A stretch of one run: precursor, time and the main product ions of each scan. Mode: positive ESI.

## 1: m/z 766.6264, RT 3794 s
(421.3501;100) (749.5981;100) (625.5212;41) (731.6602;13) (184.0246;11) (385.2167;10) (311.1606;9) (423.3621;5) (293.1766;4) (657.6278;3) (467.3240;3) (748.6707;3) (586.6071;2) (707.4453;2)

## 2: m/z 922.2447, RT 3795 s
(236.9884;100) (310.9859;16) (371.0615;12) (429.1408;12) (445.0853;10) (207.0778;9) (355.0021;9) (459.1353;7) (385.1758;6) (607.1011;6) (341.0173;6) (280.9824;6) (519.0728;4) (533.1764;4) (503.0513;4) (266.9279;3) (890.1208;2)

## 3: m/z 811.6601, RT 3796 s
(184.0271;100) (670.6298;51) (752.5641;38) (793.6678;20) (751.5437;14) (669.7408;5) (185.1014;4) (390.2729;3) (753.5366;3) (391.2990;2)

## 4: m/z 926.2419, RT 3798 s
(237.0775;100) (239.0742;48) (238.0779;41) (240.0746;9) (311.0957;4) (312.0960;4) (313.0921;4) (223.0624;4) (163.0589;4) (357.0671;2) (543.8671;2)

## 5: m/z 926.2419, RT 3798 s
(237.0466;100) (239.0013;64) (237.9890;56) (240.0567;20) (431.0720;13) (357.1537;11) (447.2570;10) (313.0747;8) (373.1436;8) (356.0246;8) (358.0229;8) (894.2938;7) (312.1459;7) (461.1837;7) (311.1364;7) (266.9611;7) (342.9806;7) (355.0385;7)

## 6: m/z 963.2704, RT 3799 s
(945.8489;100) (945.1735;80) (689.5308;58) (612.4648;41) (817.6533;40) (946.8643;38) (325.1826;28) (619.8904;26) (900.8094;25) (835.8452;25) (294.2316;24) (264.1945;24) (388.2487;24) (683.5449;23) (566.2794;23) (750.9646;23) (707.5397;22) (527.4089;22)

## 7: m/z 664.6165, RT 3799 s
(552.3275;100) (496.2650;70) (264.2662;54) (608.3890;52) (664.6241;48) (184.0717;41) (551.3226;28) (646.6277;26) (495.2640;26) (280.2596;12) (282.2770;12) (647.5448;10) (628.6173;10) (380.8217;8) (616.6288;7) (260.9986;7) (252.2689;6) (142.9105;6)

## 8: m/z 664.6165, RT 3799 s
(608.4039;100) (646.6216;83) (629.6147;18) (647.6153;18) (607.4138;16) (552.4007;10) (609.3514;7) (628.7225;7) (341.2602;3) (551.2416;3) (184.1451;2)

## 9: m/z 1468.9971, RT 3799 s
(735.7413;100) (734.7397;75) (1410.2550;62) (870.7333;37) (600.4326;28) (1375.9877;19) (1137.2261;17) (763.6073;15) (877.4994;14) (845.7494;13) (869.3970;11) (838.5905;9) (573.5787;7) (707.6532;4) (1188.8374;4)

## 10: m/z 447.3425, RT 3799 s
(289.0560;100) (141.0816;69) (307.1221;37) (99.0607;18) (85.0701;18) (431.0998;8) (149.0464;5) (429.3535;3)

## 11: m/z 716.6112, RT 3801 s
(699.6055;100) (395.3882;24) (681.5894;16) (341.2607;15) (415.3037;5) (369.2932;4) (361.2871;4) (575.5659;4) (287.1719;3) (698.6814;3) (387.1772;3) (700.4764;2) (323.2781;2)

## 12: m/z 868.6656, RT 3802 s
(183.9700;100) (683.5656;32) (184.8822;12) (850.7871;4) (604.5294;3) (809.6238;3) (186.0402;3)

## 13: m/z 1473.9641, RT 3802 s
(874.4576;100) (875.4565;74) (873.5209;55) (600.5045;41) (599.6000;28) (601.4648;19) (856.5024;6) (900.5656;5) (626.5015;5) (901.6256;4) (857.6050;3) (1456.1705;3) (876.5065;2) (847.4535;2) (848.3628;2) (573.6237;2)

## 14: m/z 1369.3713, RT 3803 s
(1335.3691;100) (849.3529;37) (821.5808;34) (1334.2675;23) (521.4897;23) (355.1544;21) (1129.8038;18) (505.1624;14) (1352.5625;11) (522.4543;11) (771.9084;11) (822.7297;10) (875.4254;10) (602.7316;9) (355.8359;8) (429.9972;7) (675.3495;7) (796.8506;4)

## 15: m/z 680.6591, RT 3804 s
(383.2897;100) (495.5085;99) (662.6544;94) (407.3261;79) (575.5719;43) (491.4758;40) (381.3335;38) (467.4423;34) (622.6676;32) (663.5665;31) (549.5835;29) (463.3851;27) (521.5697;25) (439.4227;24) (409.2579;18) (493.4747;18) (411.3880;15) (604.6606;15)

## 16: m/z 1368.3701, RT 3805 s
(1333.3241;100) (1308.4103;49) (429.1364;47) (795.8187;26) (1307.0358;19) (847.6595;15) (905.2994;13) (1091.9012;12) (355.0631;11) (1114.3301;11) (445.0302;11) (1194.0844;10) (875.7174;9) (703.8936;9) (1317.4991;9) (1282.0752;9) (573.4104;8) (1198.8287;7)

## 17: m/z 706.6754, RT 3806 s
(184.0404;100) (689.5631;57) (411.3357;40) (519.4688;31) (409.3325;28) (601.5504;22) (407.3183;20) (671.5514;18) (489.3961;17) (573.5010;16) (433.3002;15) (521.4564;13) (383.2637;8) (517.5228;8) (461.3936;8) (547.5167;5) (261.2655;3) (491.3601;3)

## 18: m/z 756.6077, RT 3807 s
(411.3353;100) (739.6086;27) (697.5134;14) (567.4717;12) (539.4133;11) (311.2126;7) (615.6409;5) (437.3792;5) (293.2018;4) (412.0391;4) (383.3071;3) (409.3596;2) (483.3590;2) (573.5263;2) (184.0215;2)

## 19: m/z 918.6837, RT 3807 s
(733.5817;100) (900.7922;27) (899.9524;25) (554.3643;21) (858.7219;20) (901.8387;17) (836.7828;16) (526.3961;14) (636.8412;11) (883.7266;11) (604.6230;10) (638.5678;10) (586.5750;10) (184.0605;10) (735.6949;9) (632.5400;9) (853.6810;8) (831.6700;8)

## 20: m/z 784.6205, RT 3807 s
(392.2688;100) (364.2258;57) (393.3041;37) (390.2578;37) (766.6213;32) (421.3640;29) (184.0283;25) (725.5392;14) (643.6934;13) (395.3137;12) (446.3797;5) (420.3150;4) (266.2518;4) (601.5336;3) (724.6434;3) (767.6099;3) (365.1171;2) (294.3087;2)

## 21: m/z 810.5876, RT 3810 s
(751.5375;100) (669.6284;89) (183.9853;86) (750.5598;55) (390.2357;34) (792.6057;17) (421.3387;14) (627.5973;14) (449.3246;13) (392.2745;8) (448.2816;8) (450.3164;7) (629.7798;6) (472.4236;5) (419.3864;5) (418.3073;4) (630.7227;4) (393.3238;3)

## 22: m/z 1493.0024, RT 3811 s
(761.7015;100) (758.6342;51) (1476.7900;42) (1434.0735;30) (733.5556;30) (786.4554;25) (971.2440;24) (706.7800;24) (747.5860;20) (549.4492;19) (774.4005;19) (892.7131;18) (843.4432;18) (1474.8081;17) (973.8722;17) (734.5662;16) (760.7055;15) (746.3307;15)

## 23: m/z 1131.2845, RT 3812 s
(445.1044;100) (355.0076;91) (371.0953;90) (266.9800;58) (340.9605;55) (446.0881;52) (447.1328;51) (356.0708;46) (372.0187;45) (431.1074;35) (429.1083;31) (281.0604;27) (324.9807;27) (357.0688;27) (343.1113;25) (430.1992;24) (372.9671;23) (283.0170;21)

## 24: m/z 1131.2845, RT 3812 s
(371.1101;100) (355.1342;90) (445.1127;80) (446.1294;52) (356.1425;52) (430.1407;51) (340.9651;50) (281.0524;50) (372.1331;43) (429.0308;36) (341.9528;31) (267.0467;25) (519.2848;21) (326.0672;15) (282.0380;15) (325.0985;15) (520.1904;13) (503.2011;13)

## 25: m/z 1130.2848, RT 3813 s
(354.9601;100) (371.0610;96) (445.0239;83) (429.0437;54) (340.9872;43) (267.0409;31) (280.9986;28) (519.1826;27) (503.1847;19) (324.9386;14) (250.9375;8) (498.4967;8) (264.9572;7) (415.0265;6) (359.0078;3) (1111.7928;3) (341.8874;3) (326.9777;3)

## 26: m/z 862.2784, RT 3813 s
(237.0339;100) (311.1384;16) (802.6183;11) (371.1053;10) (207.0389;10) (355.0476;9) (803.6349;9) (445.0937;8) (459.1239;7) (385.0896;7) (607.1746;7) (429.0946;5) (281.0547;4) (533.2777;4) (681.1426;3) (184.0281;3) (237.7819;3) (755.2264;3)

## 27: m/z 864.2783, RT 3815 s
(237.0238;100) (805.6147;95) (723.6952;39) (238.0845;32) (239.0588;31) (681.6416;22) (311.0734;15) (207.0834;13) (371.1945;10) (184.0236;10) (804.5957;9) (355.1065;7) (461.2370;7) (373.0797;6) (459.0613;6) (609.1333;6) (313.0945;5) (312.0634;5)

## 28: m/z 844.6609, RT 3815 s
(183.9917;100) (184.9855;25) (659.6730;14) (186.0265;9) (785.5900;3)

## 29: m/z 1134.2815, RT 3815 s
(447.1281;100) (355.0946;89) (371.1570;77) (431.1169;69) (445.0790;64) (340.9810;52) (356.0184;47) (373.1560;44) (357.1234;40) (280.9975;37) (430.1525;36) (446.0308;36) (358.0763;34) (283.1310;32) (448.0917;31) (372.0455;30) (374.1501;27) (325.9847;26)

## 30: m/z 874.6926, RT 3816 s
(733.6316;100) (689.6777;78) (831.6437;44) (816.7511;38) (184.0051;34) (856.7238;30) (857.8069;21) (600.5925;14) (815.5674;13) (577.4855;10) (832.7196;10) (601.5582;8) (734.6290;7) (618.5299;7) (575.5941;6) (654.6649;5) (839.8502;5) (573.5078;5)

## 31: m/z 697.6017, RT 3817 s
(311.2829;100) (411.4465;45) (312.2608;36) (680.6636;25) (679.6478;20) (573.5719;20) (633.7164;13) (661.5756;11) (359.3251;10) (678.6453;9) (415.3782;7) (361.2533;6) (441.3763;6) (413.4130;5) (417.3534;5) (638.5856;4) (445.4325;4) (261.1947;4)

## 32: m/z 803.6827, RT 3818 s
(183.9539;100) (785.6794;29) (662.5886;27) (184.9500;25) (185.9915;10) (744.4885;4) (784.8600;3) (661.8530;3)

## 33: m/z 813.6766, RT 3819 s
(652.6598;100) (183.9916;50) (796.6871;14) (184.9667;6) (673.6034;3) (653.4800;2)

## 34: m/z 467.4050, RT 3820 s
(183.1021;100) (211.1726;90) (109.0806;36) (123.0570;22) (137.1342;8) (165.1903;7) (111.1110;6) (449.3888;5) (193.1325;5) (151.1665;4) (184.1512;3) (95.1283;3)

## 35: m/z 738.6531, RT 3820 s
(597.5151;100) (720.5353;48) (721.5618;42) (184.0336;39) (184.9824;29) (378.2626;28) (568.6075;27) (439.4193;26) (614.6819;25) (406.3111;23) (432.4185;22) (566.5709;22) (434.1884;21) (350.4304;20) (538.3973;19) (678.5392;17) (680.6104;15) (679.4785;15)

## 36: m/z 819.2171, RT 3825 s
(355.0374;100) (356.0472;79) (184.0092;76) (281.0098;30) (184.9972;24) (282.0550;17) (504.0678;15) (503.0930;12) (430.1090;11) (186.0178;11) (429.0391;11) (266.9601;8) (341.0620;7) (267.9513;6) (342.1153;5) (578.2070;5) (221.0096;4) (416.0509;4)

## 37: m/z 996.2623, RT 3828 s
(237.0099;100) (311.0427;19) (355.0224;15) (429.0463;10) (459.0846;10) (371.0836;9) (281.0247;7) (206.9889;7) (503.1826;7) (445.1201;7) (385.1009;6) (341.0689;5) (533.2516;5) (607.2610;5) (266.9373;3) (237.7510;3) (681.1604;3) (755.2642;3)

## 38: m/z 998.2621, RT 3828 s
(237.0773;100) (238.0779;22) (239.0741;14) (223.0611;6) (971.2480;3) (299.0587;3) (311.0952;3) (286.3314;3) (905.5429;3) (177.0919;2) (715.1920;2) (774.0757;2) (202.9377;2) (807.0100;2) (164.2008;2) (113.1213;2) (107.9375;2) (372.2491;2)

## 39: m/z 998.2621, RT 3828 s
(237.0218;100) (238.0290;35) (239.0464;24) (355.0467;16) (371.0927;14) (311.9811;14) (311.0721;13) (431.0050;9) (281.0432;8) (357.0632;8) (387.2303;7) (683.2501;6) (429.2430;6) (430.0317;6) (535.3306;6) (341.1250;6) (372.1492;6) (504.0965;6)

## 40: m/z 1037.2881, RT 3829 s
(414.3839;100) (1019.9126;66) (386.1281;49) (428.2279;40) (415.2437;39) (1018.9264;36) (429.3759;35) (410.3980;34) (978.7578;23) (341.1263;22) (391.3143;22) (431.3701;21) (749.6808;19) (811.7463;16) (805.9677;16) (412.3460;15) (465.5605;14) (221.1064;14)

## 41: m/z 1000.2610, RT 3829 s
(237.0775;100) (239.0743;38) (238.0784;37) (184.0712;5) (862.0699;4) (854.2582;4) (290.2367;4) (450.2334;4) (210.8034;3) (115.9320;3) (528.4401;3) (272.9510;3) (213.2398;3) (181.1939;3)

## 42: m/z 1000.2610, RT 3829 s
(237.0493;100) (239.0770;70) (238.0892;70) (240.0589;18) (312.1125;16) (461.1366;16) (313.1223;15) (373.1996;14) (357.0710;13) (311.0991;13) (281.0437;9) (386.2173;8) (982.9176;8) (372.3107;8) (374.1143;7) (816.7921;7) (967.5941;7) (389.2345;6)

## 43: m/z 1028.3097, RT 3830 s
(237.0776;100) (238.0781;24) (239.0740;15) (311.0981;5) (223.0623;5) (163.0589;4) (184.0721;3)

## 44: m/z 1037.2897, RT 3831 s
(1021.8804;100) (1021.0725;67) (798.5513;50) (439.2466;46) (415.1311;42) (799.6414;38) (957.8319;35) (416.1843;33) (1004.6469;31) (842.9094;31) (678.5416;30) (979.4041;29) (700.6475;28) (938.1654;27) (980.3969;27) (953.0276;27) (436.2945;26) (562.6715;26)

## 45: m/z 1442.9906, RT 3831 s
(1425.0215;100) (1394.8475;87) (844.2194;60) (676.5812;59) (455.2004;43) (737.4814;43) (1327.4468;34) (795.6241;16)

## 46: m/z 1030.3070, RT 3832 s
(237.0775;100) (239.0742;41) (238.0785;39) (240.0752;8) (163.0592;7) (311.0927;7) (1017.4278;6) (887.0005;5) (745.1836;5) (635.9934;5) (911.6508;5) (470.9390;5) (213.8305;5) (303.7262;5) (252.0233;4) (444.3767;4) (350.9586;4) (598.5244;4)

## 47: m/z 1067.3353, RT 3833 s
(1049.0151;100) (1052.4557;57) (460.5610;45) (743.4519;43) (308.3551;28) (461.2059;27) (1031.7645;24) (613.6976;24) (1008.5779;24) (548.6324;23) (1011.7456;19) (429.1972;18) (443.4472;17) (471.5013;16) (934.9725;15) (440.3361;15) (459.2814;14) (417.4180;13)

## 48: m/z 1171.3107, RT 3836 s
(1112.8884;100) (1113.9116;40) (523.4284;22) (1155.2214;19) (830.5393;16) (649.4930;14) (576.4198;14) (384.3049;12) (547.4042;12) (920.5410;11) (549.4083;10) (524.3721;9) (551.5951;9) (598.5082;9) (571.5145;9) (856.7229;9) (842.9498;9) (465.2400;7)

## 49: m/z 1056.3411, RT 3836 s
(979.2885;100) (429.2729;79) (1037.8412;52) (563.1879;50) (371.1213;44) (445.1700;40) (997.7848;39) (237.0680;39) (417.3967;33) (403.4074;29) (489.1044;29) (1024.5201;28) (447.2827;26) (1023.3009;26) (311.0565;25) (294.3525;24) (805.3127;23) (637.2170;20)

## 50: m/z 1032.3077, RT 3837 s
(237.0776;100) (239.0742;92) (238.0783;49) (240.0756;27) (184.0720;26) (241.0704;12) (223.0619;10) (163.0585;8) (225.0557;7) (313.0953;7) (90.8830;4) (322.9134;4) (567.3742;4) (374.2652;4) (495.9413;4) (113.1042;3) (107.0634;3) (179.0425;3)

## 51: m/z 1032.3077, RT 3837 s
(983.2303;100) (1032.3016;25) (982.3595;12) (237.0101;4) (239.0660;4) (238.0881;3)

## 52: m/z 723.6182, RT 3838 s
(184.0719;100) (185.0748;26) (446.4196;19) (495.5155;18) (405.9506;18) (134.8212;17) (497.2444;16) (236.1156;16) (210.0648;15) (610.0527;15) (157.8378;15) (409.4455;15) (163.0031;15) (168.0753;14) (669.7418;14) (148.1353;13) (206.9339;13)

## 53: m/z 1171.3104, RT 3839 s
(1112.6265;100) (649.5521;64) (623.6285;36) (774.5571;30) (1154.1050;26) (549.4926;26) (523.4865;24) (856.5831;23) (1113.4396;23) (464.3925;22) (1124.9060;19) (1108.1163;18) (919.5414;15) (545.2197;14) (965.5027;13) (1134.8964;12) (1136.0891;11) (830.6218;10)

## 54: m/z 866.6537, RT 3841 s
(184.0338;100) (807.6017;12) (725.6385;12) (681.6492;9) (580.4885;3) (683.6431;3) (806.6371;2) (823.5120;2)

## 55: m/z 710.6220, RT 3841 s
(665.5427;100) (692.5685;76) (395.3557;22) (311.3190;16) (664.6234;15) (493.5407;14) (424.3286;12) (674.4121;11) (693.6831;10) (521.6490;9) (647.6180;8) (454.3430;8) (652.6432;8) (325.2549;7) (425.4336;6) (411.3763;6) (466.4438;6) (422.4421;5)

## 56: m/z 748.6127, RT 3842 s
(184.0194;100) (364.2279;29) (385.2547;12) (607.6659;8) (730.4976;6) (748.6041;3) (430.2997;2)

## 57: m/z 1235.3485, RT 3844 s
(1185.7777;100) (861.7162;42) (828.7902;27) (1200.3507;27) (445.1698;21) (503.2337;15) (504.0378;14) (558.2849;13) (534.2151;12) (1186.5969;9) (341.1376;9) (371.2067;6) (411.3564;5)

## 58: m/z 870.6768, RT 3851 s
(184.0314;100) (685.6447;32) (185.0879;21) (185.9937;7) (729.7014;7) (852.7357;6) (811.6774;4) (853.6080;3) (504.3192;2)

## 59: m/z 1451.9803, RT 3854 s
(852.7074;100) (718.6074;95) (604.8340;88) (626.5189;83) (877.2102;59) (637.5921;48) (876.4347;45) (1434.0857;28)

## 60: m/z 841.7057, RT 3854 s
(184.0358;100) (823.8322;27) (700.6816;15) (656.6770;11) (782.6698;6) (778.8156;3) (185.1112;2) (798.4458;2) (635.1594;2)

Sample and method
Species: Mus musculus
Method: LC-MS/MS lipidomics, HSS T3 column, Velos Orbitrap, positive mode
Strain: C57BL/6J
Material: lung
Project: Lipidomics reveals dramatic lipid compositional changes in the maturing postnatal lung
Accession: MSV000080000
